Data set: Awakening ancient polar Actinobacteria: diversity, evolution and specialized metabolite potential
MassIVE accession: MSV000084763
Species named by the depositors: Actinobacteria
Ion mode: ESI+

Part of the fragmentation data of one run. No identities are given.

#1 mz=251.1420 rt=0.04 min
56.0430:61 71.0170:87 78.0530:62 80.8746:52 89.9453:79 102.9191:56 104.0709:79 118.8620:62 125.9149:86 147.0816:144 148.0781:680 163.1181:67 168.0841:64 179.8245:60 186.0933:116 187.1956:61 200.9398:63 203.0043:67 203.1077:195 204.1044:999 221.2630:55

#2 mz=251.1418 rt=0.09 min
59.0695:55 89.9440:102 93.9644:60 104.0711:201 106.1026:55 147.0429:69 147.0816:221 148.0781:897 186.0938:142 188.1825:57 190.0641:75 194.0700:64 203.1080:250 204.1046:999 231.8507:57 237.9114:65 241.1147:68

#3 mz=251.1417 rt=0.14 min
66.0327:50 73.9741:58 104.0712:186 121.0637:61 143.8644:63 143.8870:95 145.0714:66 146.0213:50 147.0820:166 148.0782:722 174.8605:57 186.0938:112 187.1323:55 203.1084:287 204.1046:999

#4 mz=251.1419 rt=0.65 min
55.0860:50 104.0707:216 111.1161:82 116.9829:63 117.8397:63 118.1404:60 134.0949:69 147.0811:188 148.0776:697 170.1588:78 170.1962:64 183.0406:62 186.0935:166 203.1071:284 204.1036:999 216.7831:63 222.2027:67 243.2171:65

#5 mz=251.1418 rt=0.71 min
62.9553:67 71.8876:56 83.8682:64 89.9057:70 89.9442:113 98.9843:78 104.0709:132 105.0386:62 109.9139:59 121.1133:61 122.9679:60 147.0813:112 148.0776:849 156.0685:61 186.0927:79 203.1073:247 204.1039:999 228.7440:83 246.1747:67

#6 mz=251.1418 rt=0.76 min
55.9086:65 66.0571:79 68.0079:63 71.0166:89 81.8679:72 82.0103:61 89.9453:107 90.0315:61 104.0707:183 122.0212:70 137.1453:73 147.0811:212 148.0777:819 195.1381:59 203.1080:295 204.1039:999 209.0668:77 225.1619:64

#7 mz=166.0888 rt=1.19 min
75.0313:27 80.0058:21 80.9651:24 84.9599:999 100.0476:21 102.0954:21 102.9707:49 122.0796:20 124.8377:23 125.9155:25 125.9865:367 143.9971:359 150.0552:75 153.8493:22 162.0080:47

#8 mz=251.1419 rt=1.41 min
88.8731:49 89.9430:77 93.9613:53 104.0711:226 109.9854:43 147.0815:205 148.0779:705 152.1656:46 154.0057:47 154.8482:51 165.0167:45 180.1746:48 186.0934:112 193.1843:48 200.1380:53 203.1078:237 204.1042:999 228.2519:47

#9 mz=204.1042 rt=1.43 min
58.0118:53 69.9364:58 89.9430:84 104.8471:51 111.1136:61 125.9091:59 143.8684:59 147.0811:223 148.0779:999 165.9769:60 182.1199:56 182.9697:64

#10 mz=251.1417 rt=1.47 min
56.9482:37 66.0215:43 66.0227:38 87.0631:54 104.0710:254 118.1601:42 126.8696:55 147.0816:159 147.1183:49 148.0779:729 186.0936:100 203.1079:263 204.1041:999 207.9947:47 215.1184:56 216.1047:80

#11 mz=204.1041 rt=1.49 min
52.0817:50 54.9686:52 61.8962:54 71.0166:71 80.1057:50 89.9433:83 112.1334:58 146.0821:48 147.0812:211 148.0779:999 165.9820:54 175.9803:51 175.9857:56 181.0254:62 185.1805:60

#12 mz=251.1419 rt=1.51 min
60.9414:45 60.9508:46 62.9582:41 67.0211:45 77.0229:49 85.9933:43 89.9427:67 96.9401:41 102.9274:43 104.0709:195 125.9108:50 126.0912:60 128.0416:60 143.8800:63 147.0817:151 148.0779:840 181.1852:49 186.0937:114 191.9772:44 196.0242:52 197.1867:49 200.0051:50 203.1078:200 204.1041:999 216.1039:57 228.7390:52 232.0365:49 244.7744:52
